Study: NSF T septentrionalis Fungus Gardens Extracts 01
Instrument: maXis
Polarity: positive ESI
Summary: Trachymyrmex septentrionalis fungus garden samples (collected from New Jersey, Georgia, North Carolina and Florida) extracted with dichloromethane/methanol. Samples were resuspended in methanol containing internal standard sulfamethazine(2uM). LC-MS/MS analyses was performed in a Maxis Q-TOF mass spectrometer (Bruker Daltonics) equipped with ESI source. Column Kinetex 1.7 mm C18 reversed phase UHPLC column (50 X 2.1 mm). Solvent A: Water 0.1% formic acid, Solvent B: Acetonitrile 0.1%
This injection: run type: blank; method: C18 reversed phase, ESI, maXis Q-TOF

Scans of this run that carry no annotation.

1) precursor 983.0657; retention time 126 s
226.9550 : 7
241.0949 : 7
357.9735 : 5
386.4739 : 9
434.8677 : 5
458.9080 : 7
483.1484 : 5
504.5110 : 5
550.6750 : 5
634.7148 : 7
779.0522 : 5
832.7508 : 6
880.8891 : 5
922.0107 : 100
922.1310 : 4
923.0220 : 11
924.0137 : 4
943.9911 : 26

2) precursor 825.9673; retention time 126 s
326.7885 : 4
356.9208 : 4
370.8853 : 3
372.8401 : 5
438.6938 : 5
470.2210 : 4
517.0487 : 3
572.1279 : 4
577.9768 : 3
584.9283 : 3
586.9524 : 5
614.8655 : 5
645.8671 : 4
648.8990 : 4
694.9440 : 3
695.9536 : 5
822.0348 : 6
825.9733 : 100

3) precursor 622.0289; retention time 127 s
267.9362 : 7
278.9912 : 5
345.1036 : 6
349.1367 : 7
356.8454 : 6
376.7998 : 8
411.1736 : 7
415.9591 : 5
462.9368 : 4
470.1064 : 7
477.9770 : 12
480.8989 : 8
516.9489 : 6
540.0039 : 12
558.0128 : 8
622.0278 : 100

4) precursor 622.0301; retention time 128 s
252.8073 : 6
270.0156 : 6
274.9325 : 7
285.9467 : 8
326.8614 : 7
331.9579 : 5
344.8400 : 6
353.2037 : 4
398.8081 : 7
404.0792 : 7
440.9735 : 6
468.0625 : 4
477.9984 : 9
481.1405 : 5
508.9138 : 5
539.3162 : 4
540.0076 : 17
622.0325 : 100

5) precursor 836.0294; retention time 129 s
440.9544 : 5
508.8790 : 6
520.9137 : 6
526.2594 : 7
543.9595 : 8
580.0460 : 6
598.9147 : 5
608.6980 : 5
648.7910 : 7
668.8704 : 9
701.8094 : 8
710.7536 : 5
724.1293 : 5
726.5722 : 6
758.9940 : 7
807.9981 : 58
809.0018 : 6
836.0319 : 100

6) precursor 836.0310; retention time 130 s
281.0435 : 6
325.2331 : 10
510.8121 : 6
535.2499 : 6
561.1895 : 7
574.7752 : 7
606.9114 : 7
610.9312 : 9
614.7465 : 10
659.0358 : 13
671.1731 : 10
675.9907 : 16
727.1668 : 6
808.0025 : 88
809.0054 : 22
836.0275 : 100

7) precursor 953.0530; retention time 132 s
413.2724 : 7
433.4805 : 10
480.4958 : 23
489.4922 : 10
507.5014 : 8
545.9397 : 11
576.8654 : 8
621.9050 : 8
657.9635 : 7
664.7303 : 7
672.6669 : 12
695.9986 : 9
704.6215 : 11
845.9777 : 7
902.0092 : 12
922.0070 : 100
922.0952 : 12
923.0248 : 31

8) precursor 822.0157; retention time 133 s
346.9858 : 7
353.2695 : 5
360.0167 : 8
470.8436 : 5
504.9304 : 7
534.7239 : 8
567.0139 : 9
574.9763 : 9
581.9337 : 6
633.9159 : 13
650.0760 : 5
660.8927 : 6
683.0245 : 5
693.9272 : 8
693.9772 : 5
712.9117 : 6
815.6399 : 6
822.0128 : 100

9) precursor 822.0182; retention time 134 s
243.1136 : 15
288.9379 : 23
337.1035 : 14
409.1150 : 15
430.0544 : 13
449.9074 : 15
507.8426 : 15
545.2938 : 15
604.8742 : 12
620.6364 : 11
641.5117 : 20
648.7825 : 13
650.1710 : 15
651.8439 : 13
704.4568 : 11
710.0742 : 14
759.3716 : 21
822.0115 : 100

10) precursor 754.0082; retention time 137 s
310.0621 : 16
427.0106 : 7
454.9166 : 12
473.8940 : 16
481.1316 : 13
487.8493 : 12
497.1089 : 11
510.8212 : 9
585.8788 : 14
613.0823 : 12
631.0321 : 12
678.0284 : 8
679.0621 : 8
711.9599 : 100
712.9474 : 17
713.9577 : 18
714.0114 : 9
714.9319 : 9

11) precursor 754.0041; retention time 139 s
330.8466 : 12
418.0133 : 9
436.7755 : 8
450.8685 : 11
483.8165 : 7
487.9198 : 6
490.9074 : 7
508.9594 : 11
538.8651 : 8
541.9470 : 8
551.8344 : 11
580.6898 : 8
606.7625 : 11
680.0151 : 6
707.9990 : 25
711.9611 : 100
713.9559 : 55
714.9655 : 13

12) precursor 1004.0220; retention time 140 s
209.0260 : 7
384.4459 : 10
475.0576 : 6
498.9294 : 8
506.9183 : 6
519.4851 : 8
543.4968 : 16
546.4938 : 10
730.1976 : 7
849.9213 : 6
889.5209 : 7
924.0402 : 7
943.9938 : 100
944.9972 : 18
945.0469 : 16
945.9942 : 12
947.0113 : 7
989.9978 : 7

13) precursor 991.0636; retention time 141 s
350.9328 : 12
426.1086 : 17
513.8573 : 17
575.9420 : 11
588.3356 : 12
589.6804 : 12
607.8168 : 12
698.5743 : 15
700.6823 : 18
706.7125 : 11
740.8267 : 12
751.2695 : 13
790.0891 : 13
829.9678 : 10
831.1624 : 12
902.0167 : 14
922.0056 : 100
923.0047 : 13

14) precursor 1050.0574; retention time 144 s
473.8764 : 16
495.9620 : 14
533.5042 : 14
541.0258 : 14
748.9007 : 17
760.7291 : 13
768.6491 : 17
796.8018 : 14
867.8651 : 13
900.7220 : 15
922.0009 : 100
923.0320 : 22
943.9904 : 22
1005.9751 : 24
1006.9700 : 22
1013.9271 : 13
1036.1631 : 18
1047.9340 : 21

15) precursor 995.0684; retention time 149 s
273.1440 : 8
423.4701 : 7
424.4688 : 8
432.9955 : 8
482.4398 : 11
507.4863 : 8
533.5208 : 15
536.5084 : 8
583.8063 : 8
593.8682 : 10
597.0504 : 10
733.6696 : 10
788.7199 : 10
800.7305 : 8
856.7458 : 10
881.9681 : 9
922.0099 : 100
923.0281 : 12

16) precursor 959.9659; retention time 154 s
396.8810 : 10
454.1164 : 13
507.4919 : 17
536.8364 : 7
554.8311 : 10
592.0052 : 15
595.8058 : 12
628.6688 : 8
669.9064 : 9
771.7990 : 10
774.8441 : 9
783.5774 : 8
829.9813 : 8
901.9247 : 11
904.0114 : 10
941.4980 : 7
945.9229 : 9
958.0033 : 100

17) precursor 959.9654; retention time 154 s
215.1309 : 12
423.1671 : 9
442.4948 : 11
481.9435 : 12
498.9787 : 16
501.0108 : 12
507.4977 : 20
516.9971 : 15
540.7161 : 8
642.9060 : 16
667.8020 : 9
704.7030 : 9
713.9381 : 11
841.1310 : 9
902.0003 : 16
922.0103 : 11
950.4981 : 10
957.9965 : 100

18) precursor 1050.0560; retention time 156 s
519.4782 : 17
560.8363 : 9
589.4736 : 12
621.0354 : 11
655.7062 : 10
690.6036 : 9
776.8406 : 13
815.1210 : 9
847.8332 : 10
851.1012 : 16
882.5899 : 11
922.0067 : 100
922.0740 : 16
922.9948 : 22
977.9832 : 10
1005.9635 : 40
1006.9656 : 18
1013.9042 : 19

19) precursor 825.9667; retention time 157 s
366.9355 : 3
398.9052 : 4
483.1531 : 3
494.7875 : 3
495.0775 : 3
518.7748 : 3
554.8181 : 3
587.1415 : 3
615.6805 : 3
646.8969 : 3
650.9067 : 3
681.0906 : 3
694.9489 : 3
704.6844 : 4
822.0174 : 11
823.0428 : 6
824.0403 : 3
825.9664 : 100

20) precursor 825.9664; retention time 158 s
434.9644 : 3
439.9471 : 4
457.7875 : 3
496.2785 : 3
510.8813 : 3
554.1448 : 3
569.2460 : 3
594.6722 : 3
616.9691 : 3
646.9434 : 4
667.8196 : 3
668.8415 : 3
725.9335 : 3
822.0048 : 11
822.9958 : 4
823.0346 : 3
824.0781 : 3
825.9639 : 100

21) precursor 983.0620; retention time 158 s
299.0649 : 4
324.9861 : 12
327.1627 : 6
594.7513 : 4
611.6796 : 5
659.6979 : 4
728.1608 : 5
736.7082 : 4
759.7222 : 7
786.6498 : 4
791.7486 : 6
922.0104 : 100
922.1843 : 5
923.0018 : 16
924.0055 : 10
943.9900 : 18
944.9634 : 4
980.0103 : 6

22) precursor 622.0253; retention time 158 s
309.2477 : 13
337.1046 : 8
376.7384 : 9
392.8807 : 8
402.8224 : 9
428.0074 : 9
452.4670 : 8
462.7552 : 12
466.1482 : 8
475.9836 : 8
478.9934 : 7
511.2252 : 9
540.0042 : 12
540.9905 : 10
558.0168 : 8
559.0034 : 9
559.9880 : 9
622.0269 : 100

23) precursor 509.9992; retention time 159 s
255.0132 : 44
258.9991 : 39
303.0112 : 41
352.8929 : 40
365.3116 : 38
366.9032 : 37
375.0359 : 40
386.4741 : 39
395.4826 : 77
398.4259 : 43
423.9761 : 48
434.4814 : 82
442.4860 : 100
451.0186 : 44
451.9960 : 40
480.4913 : 45
489.2422 : 49
507.4860 : 45

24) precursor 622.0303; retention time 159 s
232.9262 : 10
254.9697 : 8
336.0187 : 8
359.0450 : 7
383.2113 : 9
394.9604 : 8
413.9679 : 7
430.9083 : 14
457.9764 : 7
458.1398 : 8
477.9825 : 10
478.8924 : 13
498.8368 : 9
508.9743 : 9
540.0119 : 14
541.0109 : 7
541.7797 : 7
622.0347 : 100

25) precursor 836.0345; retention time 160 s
297.9820 : 19
472.8094 : 16
486.9258 : 10
516.2308 : 13
534.5708 : 10
550.9998 : 14
563.9656 : 9
581.0737 : 10
584.9319 : 14
605.8252 : 13
640.9240 : 11
675.9896 : 13
679.0135 : 14
807.9980 : 100
808.2517 : 13
808.6844 : 10
809.0110 : 35
836.0401 : 53

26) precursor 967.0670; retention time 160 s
407.1499 : 8
442.4748 : 7
510.5003 : 15
550.9586 : 6
573.1239 : 9
574.8322 : 6
593.9793 : 8
704.7523 : 7
737.8408 : 7
749.3454 : 8
763.8775 : 10
784.9376 : 7
922.0051 : 100
923.0078 : 21
923.4880 : 6
924.0266 : 10
928.3453 : 7
963.9776 : 6

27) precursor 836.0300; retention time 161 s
254.1566 : 15
269.0503 : 15
342.9716 : 13
521.8170 : 13
548.6395 : 17
564.0037 : 13
570.9493 : 18
571.9187 : 11
582.6457 : 14
676.9958 : 12
681.8121 : 11
682.0909 : 12
693.8926 : 11
705.7166 : 11
723.8969 : 15
808.0078 : 94
810.0262 : 11
836.0356 : 100

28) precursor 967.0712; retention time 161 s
443.3829 : 13
447.9561 : 12
475.9827 : 9
512.7236 : 8
519.5037 : 9
540.5292 : 7
550.9802 : 14
648.8246 : 9
754.8731 : 7
789.9867 : 8
806.4862 : 8
896.8545 : 7
902.0155 : 17
922.0090 : 100
922.1760 : 7
923.0086 : 36
924.0079 : 17
928.4672 : 8

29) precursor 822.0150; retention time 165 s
233.1079 : 14
249.1420 : 8
299.0484 : 10
324.8634 : 14
394.8697 : 14
437.0042 : 7
453.9389 : 7
489.1244 : 11
502.8069 : 6
505.7168 : 6
512.7541 : 6
532.9247 : 10
545.9619 : 5
652.7606 : 8
660.8792 : 5
674.7495 : 8
742.6592 : 7
822.0162 : 100

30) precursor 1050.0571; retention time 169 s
304.2342 : 9
528.3721 : 13
601.7536 : 9
618.7094 : 9
686.7192 : 9
696.5650 : 9
702.1501 : 11
809.2138 : 10
878.8674 : 12
922.0066 : 100
923.0125 : 52
927.3148 : 10
944.0101 : 9
995.9322 : 13
996.0043 : 14
997.9374 : 10
1005.9486 : 26
1010.9545 : 12

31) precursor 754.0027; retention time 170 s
359.0248 : 12
436.9787 : 12
447.1833 : 10
447.9200 : 10
474.9619 : 13
505.4068 : 11
512.7388 : 10
522.9200 : 11
596.7525 : 11
600.6532 : 10
608.0947 : 11
612.6997 : 11
634.0038 : 21
664.7373 : 10
711.9575 : 100
712.9904 : 11
713.9459 : 29
714.9680 : 14

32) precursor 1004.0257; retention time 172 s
179.0630 : 8
337.1067 : 7
425.8263 : 8
428.4095 : 9
431.3687 : 8
442.4840 : 10
661.4051 : 7
744.8350 : 7
769.9646 : 7
780.7903 : 11
782.5889 : 9
797.7298 : 8
864.0950 : 10
922.0121 : 12
943.9943 : 100
944.9986 : 26
946.0090 : 9
946.9307 : 9

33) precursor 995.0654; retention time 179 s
217.0973 : 10
398.0135 : 9
433.4757 : 10
442.4909 : 11
519.7816 : 6
655.9063 : 7
656.7579 : 7
667.7620 : 6
680.8123 : 8
682.7607 : 7
724.6453 : 8
745.6839 : 6
749.8828 : 10
827.8754 : 7
888.1400 : 8
922.0095 : 100
922.9952 : 10
924.0208 : 7

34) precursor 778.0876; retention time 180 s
215.1241 : 8
398.7996 : 11
428.9167 : 9
448.9929 : 8
453.0023 : 11
490.6867 : 10
499.7557 : 8
502.7309 : 12
522.0374 : 7
532.5974 : 9
557.0101 : 9
568.9665 : 10
608.9736 : 11
626.8796 : 8
640.9439 : 8
693.9940 : 100
694.9883 : 9
719.0780 : 7

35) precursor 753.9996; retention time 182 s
185.0432 : 18
286.9057 : 12
337.1094 : 12
407.7270 : 12
426.8994 : 12
434.9276 : 13
452.6749 : 14
522.9181 : 17
561.0053 : 11
575.0344 : 18
580.7570 : 14
614.9402 : 17
628.7206 : 11
658.1798 : 14
659.9327 : 10
711.9576 : 100
713.9473 : 19
714.0314 : 14

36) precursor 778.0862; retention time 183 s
290.0490 : 9
430.8895 : 6
436.0516 : 9
438.8228 : 8
550.7012 : 8
552.7960 : 8
561.9868 : 8
608.7625 : 8
615.9105 : 9
645.9643 : 8
657.4266 : 8
661.9008 : 14
681.6409 : 12
684.9182 : 8
685.0239 : 8
693.9905 : 100
697.0911 : 10
728.7094 : 10

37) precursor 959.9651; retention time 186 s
442.4725 : 17
480.9223 : 13
507.4930 : 12
556.8351 : 11
575.8671 : 13
622.7659 : 15
680.6699 : 18
701.4259 : 12
784.7750 : 13
808.0338 : 13
819.1047 : 12
852.8088 : 13
902.0070 : 13
902.0469 : 17
922.0683 : 16
955.2496 : 12
957.9211 : 17
957.9917 : 100

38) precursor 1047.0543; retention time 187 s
199.0616 : 18
233.1336 : 14
272.1527 : 15
362.2735 : 16
366.1534 : 25
597.4988 : 18
627.0244 : 12
660.7234 : 15
724.9171 : 12
769.9506 : 13
789.9711 : 19
861.2924 : 13
922.0074 : 100
923.0245 : 26
943.9902 : 15
945.0046 : 13
1005.9644 : 34
1013.9390 : 14

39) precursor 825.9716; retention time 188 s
246.0160 : 4
334.9501 : 3
484.9546 : 3
506.7398 : 4
520.9275 : 4
521.8619 : 3
549.1000 : 4
573.9033 : 4
599.1578 : 5
616.7582 : 5
644.7768 : 5
645.8768 : 3
659.3588 : 4
693.9316 : 3
699.0645 : 3
710.6672 : 3
822.0131 : 13
825.9637 : 100

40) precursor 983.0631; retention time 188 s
267.0078 : 4
272.1402 : 6
281.0669 : 8
405.9109 : 6
500.7838 : 4
674.8591 : 6
704.8174 : 7
754.6113 : 4
763.9134 : 4
787.5229 : 7
789.8041 : 4
789.9779 : 4
806.8052 : 6
902.1871 : 6
922.0047 : 100
923.0123 : 32
924.0051 : 5
944.0070 : 19

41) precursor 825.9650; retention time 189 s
255.9502 : 4
272.0868 : 5
276.0788 : 4
315.0240 : 3
316.0328 : 5
497.8375 : 3
523.7399 : 3
535.8125 : 5
574.5203 : 4
589.7843 : 4
653.1510 : 3
665.0114 : 3
695.9356 : 5
710.0508 : 3
790.0350 : 3
822.0125 : 6
823.0200 : 6
825.9683 : 100

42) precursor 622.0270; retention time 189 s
316.8515 : 6
318.9606 : 6
338.8570 : 6
371.0438 : 10
403.8746 : 5
404.8930 : 7
420.6652 : 7
440.8833 : 5
462.8418 : 6
486.7347 : 5
523.0192 : 8
540.0021 : 11
542.0153 : 7
548.9349 : 7
559.9521 : 7
566.9685 : 8
602.0272 : 6
622.0321 : 100

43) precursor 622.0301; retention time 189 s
331.9539 : 7
338.8547 : 6
350.9104 : 8
406.8735 : 6
415.9810 : 11
435.9864 : 7
436.9546 : 7
449.0461 : 7
475.9956 : 7
477.1590 : 5
485.1262 : 11
487.9388 : 9
507.1452 : 9
540.0055 : 13
558.0073 : 8
565.2098 : 8
567.0916 : 6
622.0298 : 100

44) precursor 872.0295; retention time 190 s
337.2091 : 10
365.1882 : 15
428.0794 : 11
474.7258 : 9
490.9508 : 8
572.2736 : 13
592.0657 : 9
593.0901 : 18
645.8147 : 11
646.7827 : 16
670.8417 : 10
674.8084 : 9
695.6116 : 9
706.6099 : 12
708.6992 : 9
715.9905 : 10
829.9843 : 100
869.0302 : 8

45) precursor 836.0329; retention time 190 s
247.1267 : 7
330.9469 : 11
392.1127 : 14
473.8608 : 7
494.8423 : 9
546.8837 : 8
547.8239 : 11
552.8450 : 7
570.8256 : 11
576.6498 : 7
590.9009 : 8
599.9403 : 12
656.3702 : 9
674.9026 : 11
806.6481 : 11
808.0029 : 61
809.0046 : 7
836.0339 : 100

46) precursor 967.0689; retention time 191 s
210.9931 : 10
320.0744 : 12
365.0599 : 12
465.8833 : 16
619.2557 : 10
630.8889 : 13
659.7282 : 12
666.8351 : 14
692.3709 : 15
733.2659 : 14
756.7752 : 13
768.5135 : 12
768.6457 : 10
776.0704 : 12
813.0863 : 10
922.0078 : 100
922.1204 : 12
923.0231 : 22

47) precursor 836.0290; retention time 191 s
259.9261 : 13
436.9113 : 11
499.6617 : 11
501.9082 : 10
528.6559 : 10
533.1421 : 9
538.9317 : 9
566.8595 : 10
644.4340 : 12
682.8270 : 10
774.9370 : 10
797.6946 : 10
807.9991 : 100
808.3636 : 12
808.9943 : 22
810.0076 : 16
814.7562 : 11
836.0354 : 46

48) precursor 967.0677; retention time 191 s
283.9562 : 11
298.2082 : 7
346.8885 : 11
540.9078 : 7
615.0185 : 6
617.0059 : 8
655.0532 : 11
672.8230 : 10
714.9733 : 7
769.9455 : 8
771.7639 : 9
780.8093 : 8
782.8267 : 7
789.9913 : 5
790.6286 : 8
850.8469 : 10
922.0028 : 100
922.9975 : 16

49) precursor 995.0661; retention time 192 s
223.1346 : 9
353.9868 : 10
428.9944 : 17
433.4764 : 10
475.8358 : 14
480.4799 : 11
536.1480 : 11
578.7719 : 9
598.9215 : 11
713.9274 : 10
755.8391 : 9
778.8136 : 9
791.7790 : 9
855.8267 : 12
922.0213 : 100
923.0034 : 19
924.0433 : 11
943.0085 : 13

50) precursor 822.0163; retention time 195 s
368.9563 : 19
393.8820 : 20
398.9706 : 22
401.1639 : 32
420.7773 : 31
442.9941 : 27
518.7103 : 22
526.3724 : 27
600.7579 : 24
603.8171 : 19
606.9734 : 22
648.9111 : 29
657.9924 : 28
660.8623 : 23
679.6286 : 21
687.9862 : 23
693.9311 : 19
822.0115 : 100

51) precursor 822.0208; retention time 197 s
225.8278 : 14
277.0769 : 11
326.9727 : 8
404.8950 : 9
419.0419 : 13
462.6844 : 7
465.9807 : 9
503.8846 : 9
533.6865 : 8
571.8473 : 13
590.8651 : 13
598.2420 : 9
602.0230 : 10
616.8564 : 14
623.9737 : 10
650.9826 : 7
689.9957 : 9
822.0203 : 100

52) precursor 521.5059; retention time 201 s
203.0672 : 52
240.9158 : 64
257.0679 : 72
277.1253 : 62
286.0099 : 48
304.8609 : 65
306.7511 : 56
313.2005 : 58
316.9323 : 49
342.9176 : 56
358.8319 : 51
364.1425 : 51
386.9863 : 54
408.8682 : 59
413.8970 : 52
453.9462 : 100
480.4593 : 83
507.9137 : 51

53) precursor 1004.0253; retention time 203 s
371.9298 : 6
389.0161 : 7
430.8600 : 6
467.1496 : 10
474.4669 : 6
543.4985 : 6
547.5063 : 9
582.3386 : 7
629.9419 : 7
733.9535 : 6
746.3693 : 7
804.0869 : 7
811.4672 : 6
921.9849 : 11
943.9944 : 100
944.1362 : 6
944.9946 : 24
945.9989 : 8

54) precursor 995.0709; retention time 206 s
340.7805 : 11
413.8643 : 10
423.9662 : 11
485.1582 : 11
511.0028 : 9
593.7207 : 10
619.0071 : 11
622.8234 : 9
631.1552 : 13
700.6420 : 9
746.0380 : 9
762.5505 : 11
800.8400 : 12
810.7402 : 13
863.9539 : 10
870.9649 : 9
922.0089 : 100
922.9862 : 23

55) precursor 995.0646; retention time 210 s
337.9001 : 7
423.9419 : 7
424.4778 : 7
430.9123 : 8
533.5216 : 7
550.8766 : 7
570.7822 : 7
620.7675 : 8
668.2611 : 6
683.8350 : 10
845.3865 : 6
861.2433 : 8
867.7354 : 6
884.8580 : 7
904.7853 : 6
922.0111 : 100
922.9872 : 17
957.2196 : 8

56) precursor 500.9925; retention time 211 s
208.9368 : 45
281.9677 : 45
282.9666 : 40
324.0982 : 46
335.1675 : 70
339.9764 : 45
359.1336 : 47
359.9467 : 39
385.9606 : 46
387.8516 : 58
389.1089 : 65
390.0487 : 44
395.4873 : 100
397.4727 : 51
434.4695 : 63
480.4834 : 42
498.2578 : 45
498.3485 : 46

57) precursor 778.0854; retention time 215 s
241.8466 : 12
344.7979 : 13
398.8457 : 12
414.7412 : 12
450.8666 : 15
478.8520 : 16
506.7460 : 23
538.9684 : 11
552.4733 : 16
586.7903 : 14
602.6179 : 10
608.9324 : 10
625.1380 : 12
658.9142 : 15
688.1440 : 11
693.9930 : 100
711.6676 : 11
741.0761 : 12

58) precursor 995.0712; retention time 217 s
218.1083 : 12
223.1251 : 9
274.0725 : 10
468.0522 : 14
481.8260 : 9
552.8927 : 12
558.9362 : 10
684.8512 : 9
711.7905 : 14
730.0020 : 10
742.0739 : 9
770.7307 : 13
823.9543 : 16
882.0710 : 10
920.0139 : 11
922.0092 : 100
923.0031 : 20
937.3190 : 9

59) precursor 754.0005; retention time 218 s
246.9228 : 9
368.8461 : 14
374.7404 : 12
428.1987 : 11
468.2663 : 10
472.9228 : 12
484.0417 : 8
542.0201 : 12
578.7036 : 13
584.3044 : 8
584.8565 : 15
616.1411 : 15
616.7858 : 10
622.0312 : 17
661.3062 : 11
711.9561 : 100
712.9406 : 16
713.9531 : 22

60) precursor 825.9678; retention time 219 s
268.8768 : 4
299.9830 : 4
365.0078 : 4
490.7170 : 6
506.9532 : 4
566.8493 : 3
586.8657 : 4
589.1469 : 3
617.9711 : 4
624.8010 : 3
632.1406 : 3
694.0074 : 4
695.9473 : 4
708.0785 : 3
755.0758 : 4
822.0217 : 7
823.0329 : 9
825.9664 : 100

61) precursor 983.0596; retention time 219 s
386.4746 : 11
388.3363 : 7
425.4659 : 8
427.0579 : 9
512.9922 : 10
594.9335 : 8
618.7859 : 8
634.7181 : 7
781.7297 : 7
784.9286 : 7
788.6930 : 11
898.9099 : 7
922.0071 : 100
922.1143 : 7
923.0178 : 29
923.1221 : 7
943.9874 : 10
949.9918 : 7

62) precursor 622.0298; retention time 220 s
274.8271 : 7
362.8618 : 11
380.0639 : 9
387.8929 : 8
393.9643 : 8
417.0644 : 7
419.0687 : 9
422.9809 : 7
451.8702 : 7
465.1272 : 9
465.8831 : 9
466.2450 : 9
468.1716 : 9
470.8573 : 9
475.9814 : 8
540.0013 : 11
558.0174 : 26
622.0311 : 100

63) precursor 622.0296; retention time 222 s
293.1950 : 9
303.1128 : 12
328.9872 : 10
367.0499 : 11
370.8181 : 9
375.1293 : 13
436.8471 : 9
475.9886 : 8
478.0008 : 10
483.1301 : 9
524.8601 : 7
540.0038 : 24
542.0035 : 14
558.0123 : 15
582.7319 : 10
587.1150 : 7
602.0519 : 7
622.0264 : 100

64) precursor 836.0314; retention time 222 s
279.1158 : 9
299.9651 : 8
399.1987 : 10
456.1127 : 6
495.3913 : 7
521.8969 : 7
528.0209 : 7
533.8889 : 13
545.4889 : 5
580.7667 : 7
620.9017 : 9
621.8738 : 6
716.9880 : 12
807.9993 : 100
808.9830 : 16
809.0294 : 15
818.1150 : 6
836.0310 : 51

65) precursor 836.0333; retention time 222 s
225.0369 : 9
358.8438 : 8
408.9324 : 8
421.9899 : 9
451.9682 : 8
463.1569 : 8
554.9020 : 12
572.6734 : 8
595.8266 : 9
610.9043 : 8
613.9930 : 8
656.8834 : 9
659.9177 : 11
667.0889 : 11
759.3239 : 8
808.0008 : 100
809.0108 : 21
836.0379 : 69

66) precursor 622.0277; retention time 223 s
169.9892 : 7
214.9621 : 11
248.9762 : 10
282.9842 : 10
294.9602 : 10
350.8439 : 12
355.2148 : 9
400.8846 : 7
400.9567 : 8
407.9029 : 7
409.0071 : 9
411.9840 : 10
415.9726 : 8
517.0697 : 10
549.7505 : 11
558.0231 : 7
559.0045 : 7
622.0227 : 100

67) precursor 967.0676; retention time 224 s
437.9382 : 7
489.4868 : 11
499.8783 : 11
607.8543 : 8
638.0551 : 9
652.7885 : 10
685.8130 : 15
698.6837 : 12
727.4507 : 8
734.8043 : 9
789.9785 : 13
808.9256 : 12
818.3980 : 10
845.9510 : 8
849.9019 : 8
850.2501 : 9
922.0103 : 100
923.0179 : 24

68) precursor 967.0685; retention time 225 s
354.8571 : 14
397.9872 : 15
442.4911 : 16
451.4908 : 14
510.4935 : 11
532.8029 : 11
576.0628 : 13
624.1377 : 12
651.6824 : 14
669.7106 : 10
707.9803 : 11
731.1507 : 11
850.8441 : 10
902.0306 : 10
922.0092 : 100
922.1234 : 11
922.5989 : 12
923.0079 : 26

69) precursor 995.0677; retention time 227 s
345.1354 : 10
347.9146 : 12
394.4343 : 13
456.8051 : 10
518.0410 : 15
534.5013 : 16
569.9286 : 12
597.9736 : 10
600.8854 : 10
670.5983 : 11
686.2742 : 10
772.7891 : 10
791.9733 : 11
862.9283 : 13
875.0452 : 13
922.0102 : 100
923.0307 : 27
924.0092 : 20

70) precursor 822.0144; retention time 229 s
282.9821 : 21
314.1329 : 20
323.9861 : 16
361.9666 : 15
377.9106 : 16
432.8971 : 13
482.1178 : 18
496.8416 : 17
513.9105 : 16
532.9946 : 17
547.3384 : 15
553.9870 : 19
559.8936 : 15
567.0526 : 15
607.7635 : 15
614.9783 : 14
652.9441 : 15
822.0156 : 100

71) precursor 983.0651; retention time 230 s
379.1303 : 7
413.9549 : 8
444.7856 : 7
480.4816 : 7
532.9068 : 6
604.7969 : 7
610.9039 : 7
728.9160 : 7
734.6855 : 6
746.6978 : 7
789.9894 : 7
802.0125 : 6
805.8306 : 8
849.1956 : 6
922.0144 : 100
923.0184 : 41
943.9871 : 19
955.1123 : 8

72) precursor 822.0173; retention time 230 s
360.8911 : 13
362.0992 : 16
368.0271 : 26
412.9727 : 15
513.0018 : 13
515.9816 : 17
516.8623 : 13
538.1047 : 22
546.6154 : 25
572.6534 : 22
577.9894 : 13
640.9777 : 12
665.9637 : 16
714.4330 : 23
716.8320 : 14
765.0536 : 14
789.9666 : 14
822.0227 : 100

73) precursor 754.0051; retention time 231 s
335.8853 : 12
382.8215 : 10
426.9607 : 15
443.0164 : 10
479.9861 : 15
526.2817 : 15
534.9841 : 18
545.2449 : 15
563.6880 : 13
568.8629 : 10
581.9338 : 15
590.0723 : 18
590.9781 : 11
655.9995 : 10
699.1057 : 14
711.9573 : 100
712.9804 : 10
713.9755 : 38

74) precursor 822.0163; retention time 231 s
367.4322 : 15
379.9767 : 11
477.0977 : 13
497.4152 : 14
508.5804 : 8
529.0332 : 8
529.9829 : 8
545.7112 : 7
552.6379 : 9
565.8679 : 14
594.8130 : 7
597.0298 : 16
598.6036 : 9
599.4410 : 12
632.7677 : 9
648.6320 : 10
732.7339 : 11
822.0153 : 100
